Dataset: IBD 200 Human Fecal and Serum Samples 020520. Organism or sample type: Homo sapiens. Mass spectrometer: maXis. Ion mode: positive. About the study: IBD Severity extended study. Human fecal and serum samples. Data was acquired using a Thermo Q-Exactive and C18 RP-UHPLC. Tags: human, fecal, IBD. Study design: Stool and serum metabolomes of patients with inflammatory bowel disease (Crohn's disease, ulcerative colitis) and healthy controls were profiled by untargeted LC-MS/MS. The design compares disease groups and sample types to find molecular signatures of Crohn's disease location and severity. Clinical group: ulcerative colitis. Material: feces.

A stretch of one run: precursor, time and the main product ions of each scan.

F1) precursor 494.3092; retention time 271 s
      m/z        RA
  369.328        43
  396.324       562
  397.325       214
  414.337      1000
  415.340       301
  459.120        89
  474.037        44

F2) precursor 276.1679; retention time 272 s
      m/z        RA
   86.097        92
   94.063       100
  122.059       284
  123.043      1000
  124.045        52
  133.043        73
  138.091       604
  139.092        71
  154.124        84
  158.086        66
  173.109       112
  186.082        91
  189.100        86
  201.104        78
  213.104        79
  214.072        74
  229.097       281
  257.091       358

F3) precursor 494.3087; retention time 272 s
      m/z        RA
  221.116        61
  255.118        54
  396.323       551
  397.327       184
  398.327        64
  411.225        97
  414.337      1000
  415.339       297
  416.360       100

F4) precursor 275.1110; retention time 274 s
      m/z        RA
   77.038       145
   94.064       285
  105.043       131
  122.059       479
  123.043       384
  138.091       286
  158.085       122
  173.107       230
  185.073       123
  186.084       198
  201.065       123
  201.101       355
  213.102       154
  214.072       119
  229.097      1000
  230.099        90
  257.092       775
  258.093       114

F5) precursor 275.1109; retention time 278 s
      m/z        RA
   67.055        97
   77.038       265
   93.057        97
   94.064       359
  105.045       110
  122.059       697
  158.095        92
  173.107       184
  184.075       143
  186.086       157
  189.102        92
  200.057       109
  201.102       490
  213.102       171
  214.073       122
  229.096       946
  230.099       172
  257.092      1000

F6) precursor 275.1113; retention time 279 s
      m/z        RA
   77.039       254
   94.064       296
  105.046       103
  122.059       814
  145.076        97
  173.107       138
  184.073       125
  186.085       191
  189.103       160
  200.060       109
  201.066       102
  201.102       400
  213.101       143
  214.078       126
  229.097       895
  230.101       126
  257.092      1000
  258.094       136

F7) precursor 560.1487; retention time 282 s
      m/z        RA
   99.042        29
  477.141        28
  506.097       439
  507.101       152
  521.116        34
  522.146        33
  524.107      1000
  525.062        36
  525.109       421
  526.116        98
  539.137        31
  540.125        30
  542.121       885
  543.123       302
  544.114        49

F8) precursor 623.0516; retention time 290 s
      m/z        RA
  289.946        41
  331.955       100
  351.959        60
  393.972       169
  395.966        48
  413.975       134
  415.972        71
  455.990       124
  457.983        51
  475.993       168
  477.991       352
  540.006      1000
  541.007        89
  558.015       309
  559.023        43

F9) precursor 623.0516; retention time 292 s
      m/z        RA
  289.945        66
  331.954        81
  351.959        93
  353.954        46
  393.970       183
  413.977       142
  415.972       136
  455.988       183
  457.980        53
  475.994       205
  477.988       412
  540.006      1000
  541.009       102
  558.018       323

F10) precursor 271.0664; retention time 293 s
      m/z        RA
  119.049       634
  123.080       976
  139.004       528
  153.019       789
  163.044       488
  227.081       748
  255.079      1000

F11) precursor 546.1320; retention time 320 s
      m/z        RA
  227.143        38
  236.092        66
  295.242        48
  319.244        69
  331.070        79
  337.254       125
  338.251        48
  349.080        44
  456.090        51
  490.294       133
  492.085       300
  493.085        89
  510.093      1000
  511.097       327
  512.102        56
  528.103       623
  529.106       125
  530.104        45

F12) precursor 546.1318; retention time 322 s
      m/z        RA
  227.141        46
  236.092        85
  295.237        37
  319.241        46
  331.073        62
  337.253       168
  347.067        35
  349.083        45
  456.078        54
  467.093        51
  490.295       141
  492.083       345
  493.085       102
  510.094      1000
  511.095       264
  512.104        63
  528.104       614
  529.106       157

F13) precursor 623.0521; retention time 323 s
      m/z        RA
  291.939        55
  331.954        81
  351.963        54
  353.960        51
  373.963        48
  393.972       174
  413.977        98
  415.973       124
  455.988       206
  457.984        51
  475.994       181
  477.989       400
  540.006      1000
  541.005       127
  558.018       298

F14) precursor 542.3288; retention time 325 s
      m/z        RA
  136.038       139
  162.112       109
  225.164       148
  227.141       260
  236.091       259
  317.228       257
  335.236       704
  336.241       258
  337.248       112
  353.246       398
  371.260       110
  488.282       208
  490.290       138
  492.081       337
  506.290       240
  510.093      1000
  511.094       114
  528.107       653

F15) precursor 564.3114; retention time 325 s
      m/z        RA
  411.193       248
  497.385       198
  528.264       279
  546.280      1000
  548.291       285

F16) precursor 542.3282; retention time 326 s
      m/z        RA
  183.116       121
  199.148       172
  209.133       117
  218.079       130
  227.142       176
  235.148       103
  236.093       151
  307.240       104
  317.227       216
  335.237      1000
  336.242       307
  353.249       517
  354.252       121
  488.279       159
  492.080       174
  506.290       203
  510.095       527
  528.100       287

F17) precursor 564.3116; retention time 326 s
      m/z        RA
  137.057       656
  279.137       382
  431.264       465
  447.239       452
  448.241       459
  453.245       389
  453.273       497
  515.229       401
  546.277      1000
  547.293       503
  561.356       503

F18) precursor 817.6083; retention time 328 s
      m/z        RA
   97.066        48
  193.084        39
  355.262       995
  356.263       314
  357.275        52
  373.274      1000
  374.279       222
  391.279        48

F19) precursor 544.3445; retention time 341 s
      m/z        RA
  136.039        84
  154.050       113
  159.117       106
  185.132       120
  199.147       181
  209.133       174
  213.164       161
  218.082       166
  227.143       323
  227.180       124
  236.091       413
  293.225        84
  295.243       132
  319.242       341
  337.253       783
  338.256       253
  490.295      1000
  491.299       371

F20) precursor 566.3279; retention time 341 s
      m/z        RA
  123.042        70
  199.149        51
  236.091        47
  319.239        72
  337.254        61
  413.268        40
  490.302        53
  491.291        61
  512.271        61
  523.321        41
  530.287       129
  531.294        90
  546.260        45
  548.298      1000
  549.298       291
  550.311        91
  564.274        73

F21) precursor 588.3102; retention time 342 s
      m/z        RA
  123.042       539
  181.084       432
  209.131       282
  349.174       436
  534.257       807
  552.270      1000
  586.293       338

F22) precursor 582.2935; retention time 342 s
      m/z        RA
  117.078       610
  123.044       894
  125.019       957
  138.032       695
  193.083       800
  209.075       905
  249.149       621
  271.119       758
  365.129       758
  379.166       673
  520.282       779
  538.294       852
  546.260       779
  558.015       695
  564.256      1000
  565.249       705

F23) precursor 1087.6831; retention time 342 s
      m/z        RA
  490.295       342
  491.295       155
  508.306       400
  509.306       120
  526.317       456
  527.319       200
  543.242        40
  544.328      1000
  545.330       270
  546.332        73
  559.302        35
  582.285        43
  588.298        71
  589.293        52

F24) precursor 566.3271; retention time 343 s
      m/z        RA
  121.101        37
  123.043        42
  137.059        47
  159.117        39
  193.086        34
  223.090        31
  337.202        39
  395.250        30
  413.275        66
  520.277        30
  522.316        39
  523.322        30
  530.289       169
  531.283        31
  548.298      1000
  549.304       318
  550.290        38
  564.287        40

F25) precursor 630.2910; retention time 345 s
      m/z        RA
  251.094        49
  532.303      1000
  533.306       348
  534.316        62
  582.279       102

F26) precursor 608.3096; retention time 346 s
      m/z        RA
  135.116        74
  161.139        63
  177.124        83
  192.065        54
  225.167        83
  229.191        64
  231.173        58
  236.092       189
  243.173        68
  321.258       186
  322.260        57
  339.266       339
  340.267        88
  356.185        59
  382.201       102
  384.216        54
  492.311      1000
  493.314       398

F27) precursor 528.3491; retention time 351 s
      m/z        RA
  107.085       253
  121.101       351
  133.100       288
  135.115       338
  136.039       217
  147.117       326
  149.132       377
  161.133       520
  175.147       477
  177.127       630
  201.164       556
  215.179       289
  218.081       434
  236.092       759
  321.256       316
  339.269       737
  492.311      1000
  493.314       370

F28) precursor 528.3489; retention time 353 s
      m/z        RA
  119.085       339
  133.100       454
  135.116       351
  149.133       464
  154.049       363
  161.133       640
  163.110       372
  175.147       402
  177.126       520
  189.164       401
  201.164       812
  215.178       448
  218.081       499
  236.092       556
  321.258       647
  339.267      1000
  492.309       958
  493.315       397

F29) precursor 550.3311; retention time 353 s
      m/z        RA
   80.946       503
  109.066       503
  237.113       471
  251.123       745
  529.112       363
  532.316      1000

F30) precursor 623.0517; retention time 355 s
      m/z        RA
  290.927        45
  331.952        59
  351.957        50
  352.946        46
  393.967       177
  413.980        91
  415.973       133
  455.987       184
  457.980        55
  475.993       266
  477.990       354
  540.006      1000
  541.007       142
  558.015       346

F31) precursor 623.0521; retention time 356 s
      m/z        RA
  269.936        57
  289.941        55
  290.926        43
  331.952        77
  351.961        99
  393.970       147
  413.976       152
  415.972       129
  455.988       221
  457.984        65
  475.996       209
  477.989       401
  478.987        64
  540.007      1000
  541.007       110
  558.017       295

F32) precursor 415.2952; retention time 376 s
      m/z        RA
   95.087       520
  107.085       429
  109.065       390
  133.101       825
  141.091       487
  145.101       416
  147.118       487
  151.116       468
  161.132       734
  175.156       572
  221.144       455
  275.196       636
  357.276      1000
  396.224       708
  413.230       435

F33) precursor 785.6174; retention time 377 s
      m/z        RA
  215.185        49
  321.256        62
  339.266       113
  357.279      1000
  358.280       340
  375.286        47

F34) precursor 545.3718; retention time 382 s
      m/z        RA
  135.115       209
  175.149       201
  181.080       231
  209.075       272
  215.151       155
  215.184       326
  216.183       261
  218.078       185
  236.093       220
  328.162       155
  339.268       364
  340.269       209
  492.309      1000
  493.303       193
  513.234       193
  528.110       323
  532.305       726

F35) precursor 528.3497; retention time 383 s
      m/z        RA
  133.100       192
  135.118       290
  136.039       200
  147.115       234
  149.132       333
  154.050       235
  161.132       302
  175.148       576
  177.128       406
  201.165       500
  215.181       210
  218.080       323
  236.091       741
  321.257       416
  330.171       259
  339.267       552
  492.310      1000
  493.315       275

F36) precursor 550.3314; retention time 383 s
      m/z        RA
  137.061        61
  193.083       105
  368.918        67
  423.219        58
  429.177        63
  514.295       125
  532.305      1000
  533.302       295
  534.303       102
  547.361       166

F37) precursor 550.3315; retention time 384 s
      m/z        RA
   97.066       240
  175.031       149
  235.131       156
  245.111       161
  532.303      1000
  533.303       201
  547.368       156

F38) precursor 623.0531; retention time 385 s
      m/z        RA
  331.954        42
  351.961        72
  393.970       218
  413.978        99
  415.973       110
  455.988       157
  457.985        51
  475.992       147
  477.992       369
  540.005      1000
  541.008       137
  558.020       242
  559.014        55

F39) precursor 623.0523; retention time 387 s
      m/z        RA
  274.930        44
  290.928        53
  331.956        64
  351.961        56
  353.953        43
  393.970       145
  413.977       113
  415.971       148
  416.957        44
  455.989       158
  457.982        87
  475.992       251
  477.988       428
  478.989        58
  540.007      1000
  541.009       104
  558.017       370
  559.022        57

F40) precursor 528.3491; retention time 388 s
      m/z        RA
  121.101       107
  135.116       156
  147.116       130
  149.132       123
  154.049       114
  161.132       160
  177.128       105
  201.163       146
  211.147       117
  215.179       251
  218.081       118
  229.159       140
  236.091       323
  321.258       265
  339.268       587
  340.271       153
  492.310      1000
  493.314       380

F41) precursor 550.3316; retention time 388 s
      m/z        RA
  236.090        25
  339.264        38
  397.271        39
  398.279        24
  492.311        49
  505.288        19
  514.292        58
  515.298        34
  530.256        19
  532.304      1000
  533.309       341
  534.303        53
  548.271        55

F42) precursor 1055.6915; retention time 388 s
      m/z        RA
  339.267        22
  340.279        11
  492.311       617
  493.314       166
  494.316        61
  510.321       578
  511.325       198
  512.326        30
  528.331      1000
  529.335       330
  530.336        67
  572.302        14

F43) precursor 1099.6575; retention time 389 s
      m/z        RA
  317.281        12
  492.298        11
  572.293      1000
  573.300       324
  574.298        58
 1095.611        14
 1096.630        13
 1097.598        14

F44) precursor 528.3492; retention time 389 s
      m/z        RA
  107.085        97
  121.100       110
  133.101        96
  135.116       146
  147.117       112
  149.132       101
  161.132       144
  201.163       109
  211.149       101
  215.179       217
  218.081       141
  229.158       135
  236.092       292
  321.258       256
  339.268       510
  340.272       165
  492.310      1000
  493.314       339

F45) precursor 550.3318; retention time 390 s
      m/z        RA
  321.257        31
  397.275        36
  492.304        42
  494.311        29
  514.295        60
  515.290        24
  532.302      1000
  533.305       353
  534.309        93
  548.264        70
  548.359        26

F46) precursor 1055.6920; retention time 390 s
      m/z        RA
  339.262        20
  492.247        22
  492.312       528
  493.313       189
  494.323        30
  510.322       544
  511.323       128
  528.331      1000
  529.331       245
  530.338        68
  531.340        42
  572.303        37
  822.288        21

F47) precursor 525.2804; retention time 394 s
      m/z        RA
  121.100       112
  133.100        85
  135.118       117
  149.131       187
  154.049        94
  161.132        88
  211.147       108
  213.162       134
  215.174       170
  236.092       258
  276.123        85
  321.259       180
  339.268       455
  340.270       212
  382.201        84
  396.216        97
  492.310      1000
  493.310       196

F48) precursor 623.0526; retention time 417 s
      m/z        RA
  125.991        54
  289.947        67
  331.954       114
  351.965        87
  393.971       204
  395.970        78
  413.981        82
  415.970       172
  455.986       180
  457.983        75
  475.996       180
  477.989       468
  478.988        55
  540.006      1000
  541.009       159
  558.018       313

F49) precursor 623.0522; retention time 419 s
      m/z        RA
  289.945        73
  331.957        59
  351.955        78
  393.971       180
  395.970        49
  413.976       118
  415.973       100
  455.989       175
  457.985        65
  475.994       210
  477.991       378
  540.007      1000
  541.005       133
  558.018       364

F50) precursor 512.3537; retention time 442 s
      m/z        RA
  107.085       195
  109.101       181
  121.100       208
  135.117       366
  136.039       237
  149.132       271
  154.049       207
  161.132       171
  163.147       221
  177.127       315
  218.081       230
  236.091       366
  323.272       417
  324.273       174
  341.284       525
  342.285       154
  494.326      1000
  495.330       352

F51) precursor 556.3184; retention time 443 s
      m/z        RA
  123.043       165
  223.096       173
  237.113       171
  267.120       242
  295.151       179
  307.142       173
  512.311      1000
  513.320       361
  517.294       187

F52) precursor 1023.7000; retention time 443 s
      m/z        RA
  341.286        61
  437.201        31
  494.330       903
  495.331       247
  496.333       118
  512.335      1000
  512.426        33
  513.338       367
  514.343       114

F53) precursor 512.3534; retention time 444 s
      m/z        RA
   95.086       282
  107.085       234
  109.101       196
  121.101       400
  135.117       447
  136.037       285
  147.117       232
  149.131       323
  154.049       250
  163.112       245
  163.148       193
  177.128       467
  218.081       229
  236.092       354
  323.273       408
  341.284       586
  494.326      1000
  495.330       271

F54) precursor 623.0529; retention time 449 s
      m/z        RA
  289.944        52
  331.957       123
  333.951        50
  351.959       114
  353.951        79
  373.969        53
  393.972       185
  413.974        96
  415.974       152
  455.986       166
  457.980        58
  475.994       210
  477.986       370
  540.007      1000
  541.010       165
  558.016       372
  602.022        42

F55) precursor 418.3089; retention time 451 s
      m/z        RA
   69.072       123
   95.085        78
   97.101       108
  108.043        72
  111.080       107
  134.021       138
  136.039      1000
  137.060       521
  138.060       166
  152.032       141
  154.050        80
  204.064       183
  207.104        73
  218.079       101
  232.096       111
  246.115       149
  260.128        79
  274.143        73

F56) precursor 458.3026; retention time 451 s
      m/z        RA
  123.039       630
  251.114       401
  267.150       420
  321.211       656
  440.280      1000
  441.287       516

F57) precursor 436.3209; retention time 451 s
      m/z        RA
   69.071        81
   83.084        92
   93.070        81
   95.085       124
   97.101       139
  136.039      1000
  152.035       260
  153.036        67
  154.049       237
  180.030        91
  204.065       102
  218.080       104
  232.096       121
  246.113        96
  274.143        80
  400.285       189
  418.295       187
  419.298        97

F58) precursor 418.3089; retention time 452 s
      m/z        RA
   69.068        67
   81.069        95
   83.087       103
   97.100        89
  107.085       127
  108.044       301
  110.060        70
  123.117        69
  134.025       119
  136.039      1000
  137.042       145
  137.060       224
  152.033       399
  154.048        74
  204.067       114
  218.079        73
  278.144        67
  400.285        79

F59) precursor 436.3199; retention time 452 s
      m/z        RA
   81.071        77
   83.086        87
   95.086        95
   97.101       111
  108.045        78
  134.023       163
  136.039      1000
  152.034       244
  154.049       157
  180.029       189
  204.064       100
  218.082       151
  232.097       140
  246.113        85
  274.140        96
  400.283       191
  418.294       423
  419.298       112

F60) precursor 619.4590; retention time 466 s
      m/z        RA
  125.992        48
  289.942        59
  331.956        54
  351.964        38
  373.968        60
  393.968       194
  395.960        46
  413.978        98
  415.971        89
  455.992       164
  457.978        64
  475.991       248
  477.988       280
  540.007      1000
  541.008        63
  558.021       239
  559.022        29
  602.018        31

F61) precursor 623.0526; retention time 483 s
      m/z        RA
  289.944        51
  331.956       107
  351.962        51
  353.960        43
  354.938        42
  393.971       172
  413.975        94
  415.975        79
  455.991       169
  457.980        43
  475.994       176
  477.988       379
  540.006      1000
  541.011       133
  558.020       283
  559.023        69

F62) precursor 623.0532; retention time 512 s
      m/z        RA
  331.952        56
  351.959        87
  393.972       147
  413.978       125
  415.973        75
  455.985       142
  457.984        60
  475.990       131
  477.990       425
  540.007      1000
  541.006        99
  558.019       344

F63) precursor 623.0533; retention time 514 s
      m/z        RA
  331.955        98
  333.946        44
  351.959        98
  393.971       207
  413.981        92
  415.970       136
  455.987       156
  457.983        45
  475.992       188
  477.988       374
  540.006      1000
  541.013        66
  558.015       298
  559.018        67

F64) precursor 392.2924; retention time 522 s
      m/z        RA
   71.084        37
   80.049        84
   80.948        35
   81.071        54
   85.102        42
  108.044       181
  109.044        61
  109.101        62
  110.060       102
  136.039      1000
  137.042        88
  138.052        78
  154.048        83
  164.033        40
  220.092        33
  237.112        35
  374.273        93
  375.274        33

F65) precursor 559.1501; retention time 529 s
      m/z        RA
   90.976       537
  113.058       485
  123.042       769
  184.889      1000
  207.035       537
  207.109       463
  235.097       470
  241.106       433
  333.287       425

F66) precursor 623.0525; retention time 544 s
      m/z        RA
  125.993        53
  289.946        79
  331.956       104
  351.959        89
  371.968        47
  393.975       213
  413.979        96
  415.975        88
  455.986       165
  457.982        55
  475.994       159
  477.989       320
  478.989        52
  540.006      1000
  541.010       113
  558.014       266
  559.029        54
  621.422        50

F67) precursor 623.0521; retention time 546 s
      m/z        RA
  123.040        55
  125.991        51
  226.951        57
  289.945        86
  291.936        54
  331.949       128
  351.962        69
  393.971       273
  395.965        60
  413.977       134
  415.977       178
  455.987       214
  475.994       264
  477.000        54
  477.988       417
  540.007      1000
  541.004       116
  558.016       444

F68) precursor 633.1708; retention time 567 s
      m/z        RA
   90.975       793
  158.962       739
  181.083       658
  184.889       541
  193.084      1000
  211.096       694
  226.950       631
  255.129       685
  267.119       586
  271.114       757
  293.142       676
  294.865       604
  319.169       676
  323.144       685
  349.190       514
  631.346       532

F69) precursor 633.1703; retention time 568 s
      m/z        RA
   69.073       291
  123.042       877
  179.068       301
  193.082       458
  195.098       340
  197.079       345
  226.950      1000
  235.125       335
  249.146       384
  271.112       281
  294.864       429
  311.140       335
  321.168       513
  333.274       379
  362.859       513
  493.236       345
  573.407       340

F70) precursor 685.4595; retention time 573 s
      m/z        RA
  123.088       578
  137.056       753
  184.888       808
  193.091       532
  207.101       652
  216.923       707
  226.958      1000
  252.876       615
  253.106       927
  255.119       615
  265.100       532
  269.135       560
  353.152       725
  385.186       587

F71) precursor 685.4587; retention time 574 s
      m/z        RA
  137.056       638
  195.099       589
  200.950       858
  209.075       546
  211.094       944
  216.922      1000
  218.918       653
  237.110       560
  251.087       440
  265.136       440
  267.115       511
  280.894       440
  300.973       496
  367.172       581
  381.192       419
  385.185       419
  459.249       419
  683.946       461

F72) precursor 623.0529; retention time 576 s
      m/z        RA
  123.042        56
  137.057        63
  179.069        50
  269.932        52
  289.947        72
  331.952        72
  353.956        50
  393.971       212
  413.977       117
  415.968       175
  455.988       135
  457.990        93
  475.995       223
  477.990       325
  478.983        62
  540.007      1000
  541.009       145
  558.019       286

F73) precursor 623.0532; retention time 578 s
      m/z        RA
  123.041        80
  186.963        39
  269.939        40
  289.942        40
  331.956       100
  351.960        64
  393.969       139
  395.965        41
  413.977       137
  415.970       115
  416.958        48
  455.982       136
  457.990        45
  475.996       255
  477.988       347
  540.007      1000
  541.007        89
  558.014       236

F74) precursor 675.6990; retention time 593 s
      m/z        RA
   97.102        45
  100.075        35
  125.131        27
  135.118        34
  149.133        47
  163.146        32
  177.167        28
  200.953        55
  212.201        30
  223.096        26
  254.247        24
  268.259        27
  303.306       160
  304.308        29
  321.315       190
  322.322        51
  338.340      1000
  339.345       218
